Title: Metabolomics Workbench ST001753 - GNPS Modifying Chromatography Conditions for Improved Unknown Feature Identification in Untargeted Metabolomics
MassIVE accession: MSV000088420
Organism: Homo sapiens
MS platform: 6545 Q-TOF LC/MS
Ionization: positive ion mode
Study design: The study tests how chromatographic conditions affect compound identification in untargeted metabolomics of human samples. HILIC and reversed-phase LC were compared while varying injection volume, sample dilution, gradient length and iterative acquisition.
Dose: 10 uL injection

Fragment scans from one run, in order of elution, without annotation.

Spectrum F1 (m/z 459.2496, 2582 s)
45.0455; 100 / 46.0488; 12 / 87.0427; 9 / 119.0856; 43 / 135.0779; 6 / 185.0861; 6 / 199.1129; 4 / 227.1153; 6 / 361.0189; 22 / 367.8031; 12

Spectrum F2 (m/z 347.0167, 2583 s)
113.1061; 54 / 153.0110; 43 / 187.0505; 72 / 195.0201; 31 / 197.0344; 64 / 215.0463; 84 / 257.0199; 37 / 285.0151; 90 / 303.0252; 100 / 329.3177; 31

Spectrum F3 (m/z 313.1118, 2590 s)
91.0539; 15 / 182.0427; 9 / 195.0722; 14 / 223.1124; 8 / 230.1378; 9 / 239.1706; 8 / 250.0807; 8 / 251.1116; 7 / 255.1049; 22 / 313.1102; 100

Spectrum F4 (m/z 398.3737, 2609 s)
45.0456; 100 / 59.0588; 5 / 72.0433; 7 / 133.1020; 22 / 255.8964; 7 / 290.9829; 8 / 298.1976; 3 / 298.8598; 3 / 309.9869; 8 / 324.7997; 6

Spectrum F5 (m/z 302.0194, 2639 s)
88.0766; 48 / 106.0840; 40 / 110.0613; 30 / 112.0999; 100 / 128.0065; 25 / 155.9964; 27 / 168.0345; 51 / 199.0160; 52 / 243.0038; 28 / 284.2985; 34

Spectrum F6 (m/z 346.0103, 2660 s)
112.0989; 100 / 171.0222; 31 / 185.0199; 37 / 197.0359; 55 / 199.0192; 49 / 210.1569; 34 / 212.0218; 40 / 213.0287; 42 / 258.0279; 90 / 302.0154; 34

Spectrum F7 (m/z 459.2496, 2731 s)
45.0452; 100 / 100.1106; 10 / 107.0834; 7 / 119.0843; 26 / 135.0779; 11 / 182.1508; 9 / 361.0115; 6 / 368.9432; 4 / 391.9816; 5 / 415.2002; 7

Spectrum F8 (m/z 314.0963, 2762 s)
132.0653; 5 / 133.0872; 7 / 168.0309; 6 / 182.0369; 5 / 195.1484; 8 / 210.0820; 7 / 242.0089; 7 / 253.1936; 6 / 256.0908; 22 / 314.0958; 100

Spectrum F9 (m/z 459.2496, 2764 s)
45.0453; 100 / 46.0475; 3 / 81.0690; 4 / 113.0593; 4 / 119.0841; 12 / 123.9476; 13 / 135.0790; 12 / 240.1323; 5 / 311.1474; 4 / 415.2070; 8

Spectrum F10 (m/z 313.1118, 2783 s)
70.0654; 17 / 149.0194; 9 / 155.0428; 11 / 181.0802; 17 / 197.1022; 8 / 230.1416; 11 / 253.1423; 7 / 255.1055; 27 / 256.0915; 9 / 313.1111; 100

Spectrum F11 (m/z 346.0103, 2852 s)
112.0981; 100 / 116.0678; 22 / 142.0153; 20 / 154.0143; 23 / 168.0305; 23 / 171.0577; 34 / 173.0331; 25 / 199.0159; 26 / 243.0041; 39 / 258.0271; 93

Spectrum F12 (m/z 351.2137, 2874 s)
85.0278; 21 / 121.0994; 13 / 143.0894; 16 / 228.1255; 16 / 246.1310; 28 / 256.1133; 45 / 274.1297; 100 / 275.1339; 14 / 292.1410; 27 / 351.2132; 47

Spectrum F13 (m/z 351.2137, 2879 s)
84.0784; 10 / 111.0902; 13 / 142.0847; 12 / 172.1516; 9 / 246.1324; 44 / 256.1167; 15 / 274.1283; 100 / 275.1657; 10 / 307.0165; 11 / 351.2103; 38

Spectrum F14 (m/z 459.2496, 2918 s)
45.0452; 100 / 119.0847; 23 / 123.0776; 17 / 133.0832; 9 / 135.0788; 8 / 277.8005; 17 / 347.1704; 8 / 361.0040; 16 / 415.2015; 6 / 441.8029; 4

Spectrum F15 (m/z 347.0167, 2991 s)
112.0983; 18 / 113.1057; 79 / 155.0233; 30 / 168.0092; 18 / 187.0524; 47 / 197.0360; 42 / 215.0448; 100 / 259.0366; 49 / 285.0139; 28 / 303.0274; 61

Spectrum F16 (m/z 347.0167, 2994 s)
113.1059; 63 / 141.0108; 32 / 171.0567; 45 / 187.0508; 42 / 195.0178; 38 / 215.0474; 90 / 257.0153; 38 / 259.0319; 44 / 303.0282; 100 / 347.0151; 32

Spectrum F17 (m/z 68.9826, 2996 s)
40.0217; 14 / 42.0338; 100

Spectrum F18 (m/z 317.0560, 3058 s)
88.0756; 7 / 106.0847; 2 / 167.0371; 4 / 213.0431; 38 / 243.0535; 4 / 254.8709; 4 / 271.0486; 64 / 299.0420; 26 / 317.0556; 100

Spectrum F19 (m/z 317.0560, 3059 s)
70.0638; 7 / 88.0383; 4 / 88.0740; 5 / 169.0536; 11 / 213.0432; 23 / 227.0625; 12 / 243.0520; 7 / 271.0502; 92 / 299.0417; 29 / 317.0566; 100

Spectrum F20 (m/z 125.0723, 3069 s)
42.0348; 20 / 66.0352; 36 / 68.9825; 20 / 79.0532; 7 / 84.0437; 100 / 93.0591; 35 / 93.0847; 3 / 101.0534; 3 / 108.0636; 9 / 125.0715; 39

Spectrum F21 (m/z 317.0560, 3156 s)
88.0753; 5 / 181.8975; 2 / 213.0466; 17 / 227.0672; 8 / 243.0521; 7 / 271.0485; 100 / 272.0555; 2 / 272.0846; 3 / 299.0442; 13 / 317.0573; 72

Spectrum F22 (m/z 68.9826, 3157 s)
41.0389; 33 / 42.0347; 100 / 42.0558; 4 / 42.2746; 13 / 68.9797; 10

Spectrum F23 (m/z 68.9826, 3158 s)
41.0395; 100 / 41.0640; 4 / 42.0342; 94

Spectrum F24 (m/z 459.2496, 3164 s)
45.0450; 100 / 83.0863; 11 / 119.0836; 46 / 135.0802; 16 / 242.1742; 2 / 303.1361; 6 / 345.6744; 18 / 377.1975; 2 / 441.7987; 11

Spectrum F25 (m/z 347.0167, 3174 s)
72.0826; 32 / 112.0991; 52 / 113.1065; 100 / 141.0078; 41 / 153.0082; 65 / 187.0534; 60 / 215.0439; 63 / 259.0364; 89 / 285.0143; 36 / 303.0279; 82

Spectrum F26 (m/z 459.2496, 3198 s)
45.0448; 100 / 119.0848; 54 / 135.0784; 14 / 148.9507; 12 / 315.6851; 21 / 380.9065; 12 / 403.4095; 10 / 413.0161; 9 / 417.9862; 7 / 435.9107; 21

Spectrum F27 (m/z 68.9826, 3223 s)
42.0353; 100 / 42.0601; 5

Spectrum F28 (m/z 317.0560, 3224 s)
106.9583; 8 / 112.0336; 14 / 189.1595; 8 / 213.0430; 41 / 255.0549; 12 / 271.0511; 87 / 272.0497; 9 / 281.2591; 14 / 299.0399; 11 / 317.0558; 100

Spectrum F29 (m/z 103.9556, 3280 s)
45.0334; 50 / 45.0572; 100 / 60.0797; 33 / 62.9280; 13

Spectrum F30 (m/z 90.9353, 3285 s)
46.0366; 37 / 62.9293; 100 / 65.0392; 62

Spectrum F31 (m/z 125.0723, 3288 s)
42.0340; 100 / 84.0430; 87 / 97.0748; 58 / 97.1198; 3 / 107.0686; 32 / 108.0415; 53 / 108.0828; 2 / 125.0690; 25

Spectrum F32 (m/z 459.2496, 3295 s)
45.0455; 100 / 119.0865; 72 / 120.0899; 6 / 133.0839; 19 / 137.0562; 7 / 281.9433; 6 / 398.9608; 7 / 399.8830; 7 / 417.9897; 5 / 418.8665; 7

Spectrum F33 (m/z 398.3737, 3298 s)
45.0448; 100 / 70.0308; 7 / 110.0585; 31 / 154.1226; 7 / 170.0878; 18 / 252.1695; 15 / 281.1300; 10 / 312.9088; 12 / 327.1798; 11 / 355.0737; 7

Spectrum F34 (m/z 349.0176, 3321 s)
112.0994; 15 / 116.0704; 12 / 169.0257; 19 / 171.0426; 15 / 189.9650; 15 / 215.0318; 100 / 259.0223; 26 / 261.0323; 27 / 305.0249; 53 / 349.0172; 65

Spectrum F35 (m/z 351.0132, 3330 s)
142.9898; 13 / 159.0209; 23 / 173.0377; 20 / 200.0381; 13 / 202.0053; 15 / 217.0262; 100 / 261.0158; 13 / 263.0331; 53 / 307.0215; 34 / 351.0128; 22

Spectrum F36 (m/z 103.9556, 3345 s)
45.0346; 100 / 45.0639; 4 / 60.0833; 14 / 60.4023; 25

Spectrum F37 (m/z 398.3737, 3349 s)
45.0452; 100 / 55.0539; 16 / 248.2016; 26 / 251.0889; 28 / 292.9863; 11 / 308.9817; 33 / 345.2699; 15 / 355.0612; 13 / 356.0475; 11 / 381.0765; 20

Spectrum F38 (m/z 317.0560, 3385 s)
45.0441; 5 / 106.0882; 5 / 168.0628; 5 / 213.0436; 34 / 227.0593; 4 / 243.0533; 15 / 256.1168; 4 / 271.0489; 86 / 299.0438; 5 / 317.0559; 100

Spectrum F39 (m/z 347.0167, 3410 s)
71.0626; 25 / 113.1068; 58 / 139.9870; 17 / 187.0512; 100 / 195.0224; 28 / 197.0356; 56 / 215.0444; 26 / 241.0281; 33 / 285.0145; 23 / 303.0237; 68

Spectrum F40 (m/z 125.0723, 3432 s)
42.0342; 100 / 84.0435; 62 / 107.0845; 18 / 108.0807; 8

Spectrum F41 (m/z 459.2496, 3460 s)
45.0454; 100 / 46.0495; 10 / 57.0349; 17 / 59.0592; 14 / 119.0843; 18 / 120.0869; 5 / 135.0792; 4 / 155.0664; 5 / 210.1830; 10 / 414.8120; 7

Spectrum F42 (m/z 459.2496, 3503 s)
43.0192; 7 / 45.0452; 100 / 69.0322; 13 / 111.0905; 9 / 119.0854; 51 / 291.1089; 8 / 345.2447; 6 / 361.0183; 10 / 404.8284; 5 / 459.2564; 8

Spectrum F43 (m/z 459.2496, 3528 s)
45.0451; 100 / 89.0584; 12 / 99.0423; 6 / 119.0853; 29 / 165.0899; 9 / 214.1435; 4 / 361.0134; 5 / 361.3990; 4 / 441.8011; 6 / 459.2540; 3

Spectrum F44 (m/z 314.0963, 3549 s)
109.0722; 11 / 123.0542; 10 / 137.1036; 7 / 138.0545; 8 / 154.0087; 6 / 162.0998; 9 / 182.0401; 23 / 211.0632; 9 / 256.0898; 10 / 314.0980; 100

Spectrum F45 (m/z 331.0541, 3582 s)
43.0172; 21 / 98.9833; 12 / 131.0700; 80 / 131.1008; 3 / 163.0524; 35 / 176.9821; 26 / 208.0515; 100 / 225.0518; 36 / 331.0567; 93

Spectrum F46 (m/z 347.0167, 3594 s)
89.0617; 38 / 112.1002; 43 / 113.1074; 100 / 171.0564; 40 / 187.0501; 85 / 195.0192; 36 / 197.0352; 56 / 257.0214; 46 / 259.0356; 82 / 303.0290; 53

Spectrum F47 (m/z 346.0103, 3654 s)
112.0999; 40 / 115.1236; 41 / 168.0366; 27 / 196.0385; 29 / 199.0135; 37 / 212.0300; 35 / 214.0498; 86 / 258.0362; 49 / 284.0190; 100 / 302.0301; 77

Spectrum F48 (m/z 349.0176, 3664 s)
171.0404; 39 / 173.0223; 20 / 189.9635; 38 / 215.0309; 100 / 216.0313; 27 / 259.0228; 46 / 261.0340; 42 / 292.2334; 23 / 305.0241; 96 / 349.0187; 27

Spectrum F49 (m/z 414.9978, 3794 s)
119.0853; 5 / 223.9519; 3 / 237.9689; 3 / 281.0114; 24 / 308.9695; 20 / 325.0009; 31 / 326.9812; 3 / 368.9910; 100 / 369.9901; 7 / 414.9969; 45

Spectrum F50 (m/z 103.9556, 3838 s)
58.0649; 100 / 59.9302; 16 / 60.0812; 49 / 77.0127; 34

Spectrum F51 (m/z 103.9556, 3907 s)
45.0573; 100 / 60.0802; 54 / 72.0804; 48

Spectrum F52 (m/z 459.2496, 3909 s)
45.0326; 17 / 45.0451; 100 / 101.0569; 10 / 119.0832; 17 / 123.0416; 7 / 129.0542; 4 / 214.9190; 15 / 215.0130; 4 / 388.8971; 11 / 398.9066; 15

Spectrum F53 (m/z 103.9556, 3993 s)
42.8279; 6 / 60.0797; 100

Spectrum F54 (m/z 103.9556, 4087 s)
45.0319; 70 / 58.0660; 100 / 58.0882; 4 / 72.9370; 90 / 72.9596; 7 / 77.0129; 44

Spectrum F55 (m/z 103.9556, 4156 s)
45.0585; 100 / 45.0874; 4 / 60.0821; 99

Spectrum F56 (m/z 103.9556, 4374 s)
45.0313; 8 / 60.0809; 100 / 60.1133; 3 / 60.3279; 4 / 86.0970; 12

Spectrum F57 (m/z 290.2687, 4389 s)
88.0764; 12 / 97.9683; 5 / 122.0800; 9 / 168.1476; 6 / 242.2460; 65 / 243.2493; 7 / 272.2508; 5 / 290.2666; 100

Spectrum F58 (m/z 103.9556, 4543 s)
45.0342; 51 / 58.0664; 100 / 60.0806; 50

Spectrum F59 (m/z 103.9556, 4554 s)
45.0332; 30 / 60.0807; 100 / 77.0140; 25

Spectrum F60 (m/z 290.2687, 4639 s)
56.0486; 13 / 60.0455; 22 / 99.9488; 19 / 106.0850; 15 / 112.1082; 2 / 143.9496; 2 / 242.2459; 50 / 244.0498; 28 / 246.9953; 5 / 290.2713; 100

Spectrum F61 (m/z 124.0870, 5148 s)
42.0344; 100 / 83.0606; 83 / 94.0295; 7 / 107.0584; 29 / 124.0842; 68

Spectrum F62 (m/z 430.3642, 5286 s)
45.0457; 100 / 80.9477; 14 / 140.0672; 12 / 320.2953; 6

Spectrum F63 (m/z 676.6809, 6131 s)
109.1005; 6 / 143.1269; 6 / 191.1801; 4 / 299.2385; 4 / 303.3000; 6 / 304.3029; 7 / 321.3140; 11 / 322.3153; 20 / 338.3412; 100 / 339.3442; 97

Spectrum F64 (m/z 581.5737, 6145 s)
45.0456; 82 / 281.2885; 19 / 282.2477; 7 / 282.2845; 14 / 299.3063; 42 / 300.3034; 12 / 457.3492; 8 / 519.3040; 8 / 537.5334; 100 / 538.5449; 13

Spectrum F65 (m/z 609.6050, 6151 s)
45.0450; 62 / 221.0753; 11 / 281.2964; 14 / 299.3027; 36 / 309.3223; 21 / 311.3266; 11 / 355.0672; 41 / 565.5648; 100 / 566.5730; 30 / 609.6071; 12

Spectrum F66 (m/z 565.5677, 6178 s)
44.0501; 19 / 281.2960; 61 / 282.2870; 31 / 299.3032; 65 / 309.3235; 41 / 310.3104; 40 / 311.3099; 15 / 327.3366; 54 / 328.3368; 20 / 565.5616; 100

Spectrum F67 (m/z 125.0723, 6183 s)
42.0344; 100 / 55.0542; 25 / 84.0437; 63 / 91.0538; 17 / 125.0698; 23

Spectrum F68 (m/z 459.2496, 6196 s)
45.0445; 100 / 57.0701; 10 / 113.0592; 10 / 119.0870; 33 / 123.0404; 15 / 135.0775; 18 / 165.0897; 9 / 177.1060; 5 / 341.1528; 12 / 361.1605; 7

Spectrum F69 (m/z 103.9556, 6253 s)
58.0658; 53 / 60.0811; 100

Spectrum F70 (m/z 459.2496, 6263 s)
45.0454; 100 / 101.1150; 10 / 119.0856; 14 / 127.0138; 4 / 135.0763; 4 / 175.1465; 11 / 181.0832; 9 / 237.1106; 8 / 271.0849; 5 / 272.0961; 8

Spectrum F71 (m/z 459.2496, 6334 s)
45.0451; 100 / 74.0960; 17 / 119.0843; 23 / 135.0803; 7 / 271.1168; 8 / 291.1121; 6 / 359.1340; 10 / 383.1979; 6 / 387.1248; 9 / 459.2467; 8

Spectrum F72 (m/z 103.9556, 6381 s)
45.0572; 38 / 60.0815; 93 / 78.0478; 100 / 78.0866; 3

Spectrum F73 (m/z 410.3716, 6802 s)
45.0456; 49 / 59.0611; 100 / 132.0882; 9 / 197.1241; 16 / 208.1541; 10 / 364.2390; 6 / 365.2762; 4 / 366.1877; 5 / 366.2803; 2 / 377.3029; 13

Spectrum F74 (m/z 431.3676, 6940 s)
45.0453; 100 / 46.0423; 7 / 46.0667; 6 / 89.0568; 6 / 111.0419; 11 / 119.0857; 47 / 133.0853; 17 / 135.0788; 22 / 229.1448; 4 / 387.3582; 6

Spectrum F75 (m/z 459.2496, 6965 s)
45.0451; 100 / 64.9795; 7 / 72.0867; 3 / 112.8956; 5 / 119.0856; 27 / 191.1010; 7 / 214.1543; 3 / 219.1732; 4 / 347.1759; 5 / 415.2144; 2
